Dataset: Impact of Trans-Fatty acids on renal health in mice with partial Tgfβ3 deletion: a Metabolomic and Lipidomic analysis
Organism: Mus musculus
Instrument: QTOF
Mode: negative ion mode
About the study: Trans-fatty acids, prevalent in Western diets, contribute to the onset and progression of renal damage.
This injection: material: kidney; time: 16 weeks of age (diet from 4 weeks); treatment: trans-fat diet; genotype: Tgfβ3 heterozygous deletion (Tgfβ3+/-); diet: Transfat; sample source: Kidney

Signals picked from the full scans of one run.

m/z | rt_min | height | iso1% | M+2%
737.491 | 16.93 | 2.2e3 | 53 | -
975.571 | 16.93 | 1.3e3 | - | -
886.549 | 16.93 | 1.2e3 | - | -
822.577 | 16.93 | 1.1e3 | - | -
727.472 | 16.93 | 1.1e3 | - | -
114.949 | 16.93 | 1.1e3 | - | -
688.588 | 16.94 | 2.5e3 | 44 | -
150.010 | 16.94 | 1.0e3 | - | -
253.919 | 16.96 | 2.4e3 | - | -
823.417 | 16.96 | 2.0e3 | - | -
800.558 | 16.96 | 1.7e3 | - | -
262.859 | 16.96 | 1.1e3 | - | -
1025.662 | 16.96 | 9.6e2 | - | -
979.538 | 16.96 | 9.6e2 | - | -
968.577 | 16.98 | 2.5e3 | 52 | 32
1037.157 | 16.98 | 1.7e3 | - | -
1036.562 | 16.98 | 1.0e3 | - | -
888.565 | 16.98 | 1.0e3 | - | -
835.622 | 16.99 | 3.5e3 | - | -
898.631 | 17.01 | 2.8e3 | - | -
965.617 | 17.01 | 1.6e3 | 61 | -
789.389 | 17.01 | 1.6e3 | - | -
878.512 | 17.01 | 1.2e3 | - | -
1024.932 | 17.01 | 9.8e2 | - | -
772.582 | 17.03 | 1.7e3 | 46 | -
908.598 | 17.03 | 1.6e3 | - | -
962.141 | 17.03 | 1.4e3 | 78 | -
930.581 | 17.03 | 1.1e3 | - | -
1024.660 | 17.04 | 1.6e3 | - | -
769.621 | 17.04 | 1.5e3 | - | -
884.597 | 17.04 | 1.2e3 | - | -
819.624 | 17.04 | 9.9e2 | - | -
902.112 | 17.06 | 2.7e3 | - | -
828.094 | 17.06 | 1.9e3 | 78 | 72
1038.153 | 17.06 | 1.5e3 | - | -
978.130 | 17.08 | 3.3e3 | - | -
165.939 | 17.08 | 1.7e3 | - | -
978.538 | 17.08 | 1.3e3 | - | -
1009.553 | 17.08 | 1.1e3 | - | -
960.590 | 17.08 | 1.0e3 | - | -
909.602 | 17.09 | 9.6e2 | - | -
248.965 | 17.11 | 1.0e3 | - | -
702.543 | 17.13 | 4.0e3 | 43 | -
850.672 | 17.13 | 2.7e3 | 33 | -
255.010 | 17.13 | 1.2e3 | - | -
110.979 | 17.16 | 1.4e3 | - | -
527.447 | 17.16 | 1.1e3 | - | -
166.994 | 17.18 | 1.1e3 | - | -
96.939 | 17.18 | 9.6e2 | - | -
756.074 | 17.19 | 1.3e3 | - | -
430.008 | 17.19 | 1.1e3 | - | -
86.954 | 17.21 | 1.1e3 | - | -
704.557 | 17.23 | 1.6e3 | 44 | -
68.996 | 17.23 | 1.2e3 | - | -
1084.708 | 17.23 | 9.7e2 | - | -
741.510 | 17.26 | 2.1e3 | 45 | -
236.952 | 17.26 | 1.6e3 | - | -
860.678 | 17.26 | 1.1e3 | - | -
888.121 | 17.26 | 1.0e3 | - | -
847.653 | 17.28 | 2.3e3 | - | -
270.972 | 17.28 | 1.6e3 | - | -
727.495 | 17.28 | 1.5e3 | - | -
896.637 | 17.28 | 9.6e2 | - | -
770.463 | 17.29 | 3.0e3 | 47 | -
922.489 | 17.29 | 1.5e3 | 50 | 53
294.182 | 17.29 | 1.1e3 | - | -
980.532 | 17.29 | 1.1e3 | - | -
760.434 | 17.31 | 2.7e3 | 48 | 49
913.539 | 17.31 | 9.7e2 | - | -
1000.583 | 17.33 | 1.3e3 | - | -
848.656 | 17.33 | 1.3e3 | - | -
137.899 | 17.33 | 1.1e3 | - | -
921.483 | 17.34 | 1.3e3 | - | -
413.002 | 17.34 | 1.0e3 | - | -
685.562 | 17.36 | 1.3e3 | - | -
814.580 | 17.36 | 1.1e3 | - | -
912.535 | 17.38 | 1.6e3 | - | -
1001.587 | 17.38 | 1.1e3 | - | -
1022.175 | 17.39 | 1.4e3 | - | -
682.056 | 17.39 | 1.1e3 | - | -
1036.156 | 17.41 | 2.1e3 | - | -
201.896 | 17.41 | 9.8e2 | - | -
960.603 | 17.43 | 2.1e3 | 56 | -
607.039 | 17.43 | 1.5e3 | - | -
1039.153 | 17.43 | 9.9e2 | - | -
252.997 | 17.44 | 1.2e3 | - | -
258.915 | 17.44 | 9.9e2 | - | -
256.935 | 17.46 | 1.2e3 | - | -
129.937 | 17.46 | 1.0e3 | - | -
875.685 | 17.48 | 3.4e3 | - | -
199.900 | 17.48 | 2.3e3 | - | -
224.965 | 17.49 | 1.8e3 | - | -
375.951 | 17.49 | 1.6e3 | - | -
327.184 | 17.49 | 1.4e3 | - | -
754.076 | 17.51 | 2.2e3 | 69 | -
534.019 | 17.51 | 1.1e3 | - | -
608.038 | 17.51 | 1.0e3 | - | -
1047.937 | 17.51 | 1.0e3 | - | -
732.576 | 17.53 | 2.8e3 | 49 | -
876.687 | 17.53 | 2.1e3 | - | -
1023.176 | 17.53 | 1.2e3 | 81 | -
816.399 | 17.53 | 1.1e3 | - | -
654.560 | 17.54 | 3.6e3 | 43 | 39
746.526 | 17.54 | 2.0e3 | - | -
618.583 | 17.54 | 1.9e3 | - | -
110.981 | 17.54 | 1.4e3 | - | -
1026.130 | 17.54 | 1.3e3 | 78 | 99
814.400 | 17.54 | 1.2e3 | - | -
761.510 | 17.54 | 1.1e3 | - | -
311.961 | 17.54 | 9.7e2 | - | -
532.020 | 17.56 | 3.6e3 | 47 | -
355.029 | 17.56 | 2.5e3 | 30 | -
743.448 | 17.56 | 1.2e3 | - | -
129.867 | 17.56 | 1.1e3 | - | -
1110.169 | 17.56 | 1.1e3 | - | -
670.029 | 17.56 | 1.1e3 | - | -
460.001 | 17.58 | 1.6e3 | - | -
160.842 | 17.58 | 1.1e3 | - | -
328.956 | 17.59 | 1.8e3 | - | -
968.100 | 17.59 | 1.5e3 | 67 | -
820.586 | 17.59 | 1.1e3 | - | -
521.992 | 17.59 | 1.1e3 | - | -
1101.145 | 17.59 | 9.6e2 | 90 | -
1114.151 | 17.59 | 9.4e2 | - | -
923.646 | 17.61 | 3.2e3 | - | -
1053.148 | 17.61 | 1.9e3 | 67 | 34
447.977 | 17.61 | 1.8e3 | - | -
329.029 | 17.61 | 1.3e3 | - | -
814.102 | 17.61 | 9.8e2 | - | -
796.551 | 17.63 | 2.3e3 | 49 | -
1040.127 | 17.63 | 1.9e3 | - | -
845.684 | 17.63 | 1.8e3 | - | -
860.624 | 17.63 | 1.7e3 | - | -
1042.121 | 17.63 | 1.7e3 | 83 | 63
180.917 | 17.63 | 1.1e3 | - | -
991.633 | 17.63 | 1.1e3 | - | -
744.049 | 17.63 | 1.0e3 | - | -
925.649 | 17.63 | 1.0e3 | - | -
890.690 | 17.64 | 2.3e3 | 53 | -
790.548 | 17.64 | 2.2e3 | - | -
117.931 | 17.64 | 1.1e3 | - | -
894.083 | 17.64 | 1.1e3 | - | -
596.011 | 17.64 | 1.0e3 | - | -
824.547 | 17.64 | 9.7e2 | - | -
1112.164 | 17.64 | 9.4e2 | - | -
684.615 | 17.66 | 3.5e3 | 45 | -
858.458 | 17.66 | 2.2e3 | 50 | -
848.431 | 17.66 | 2.1e3 | 54 | -
829.503 | 17.66 | 1.5e3 | 61 | -
838.402 | 17.66 | 1.3e3 | - | -
924.648 | 17.68 | 2.2e3 | - | -
967.103 | 17.68 | 1.3e3 | - | -
840.401 | 17.68 | 1.1e3 | - | -
892.086 | 17.68 | 1.0e3 | - | -
844.479 | 17.68 | 9.6e2 | - | -
1051.151 | 17.69 | 3.6e3 | - | -
956.609 | 17.69 | 1.1e3 | - | -
150.962 | 17.69 | 1.0e3 | - | -
730.570 | 17.71 | 2.8e3 | 50 | -
814.562 | 17.71 | 1.3e3 | - | -
782.371 | 17.71 | 1.0e3 | - | -
1111.169 | 17.73 | 9.8e2 | - | -
846.560 | 17.74 | 1.7e3 | 58 | -
776.421 | 17.74 | 1.2e3 | - | -
652.588 | 17.74 | 1.0e3 | - | -
737.593 | 17.74 | 1.0e3 | - | -
780.372 | 17.74 | 1.0e3 | - | -
786.450 | 17.76 | 3.5e3 | 49 | 45
1180.792 | 17.76 | 1.5e3 | 70 | -
144.943 | 17.76 | 9.5e2 | - | -
767.530 | 17.78 | 3.0e3 | 49 | -
926.606 | 17.78 | 1.1e3 | - | -
798.433 | 17.78 | 1.0e3 | - | -
796.478 | 17.79 | 3.9e3 | 49 | 19
793.614 | 17.79 | 2.7e3 | 35 | -
236.951 | 17.79 | 1.3e3 | - | -
225.006 | 17.79 | 1.3e3 | - | -
753.506 | 17.83 | 2.6e3 | - | -
707.594 | 17.83 | 2.5e3 | 52 | -
679.507 | 17.83 | 1.7e3 | 51 | 45
758.591 | 17.83 | 1.6e3 | 62 | -
492.970 | 17.83 | 9.6e2 | - | -
680.575 | 17.84 | 2.3e3 | - | -
426.968 | 17.84 | 2.2e3 | - | -
772.541 | 17.84 | 1.5e3 | - | -
188.948 | 17.84 | 1.3e3 | - | -
911.646 | 17.84 | 1.1e3 | - | -
838.480 | 17.84 | 1.0e3 | - | -
791.527 | 17.86 | 3.5e3 | 43 | -
848.510 | 17.86 | 1.4e3 | 66 | -
743.456 | 17.86 | 1.3e3 | - | -
136.863 | 17.86 | 9.6e2 | - | -
812.456 | 17.88 | 2.8e3 | 34 | -
689.536 | 17.88 | 2.1e3 | - | -
777.510 | 17.88 | 2.0e3 | 48 | -
832.461 | 17.88 | 1.2e3 | - | -
1036.993 | 17.88 | 9.8e2 | - | -
876.623 | 17.89 | 2.7e3 | 54 | 26
808.458 | 17.89 | 1.2e3 | - | -
754.509 | 17.89 | 1.2e3 | - | -
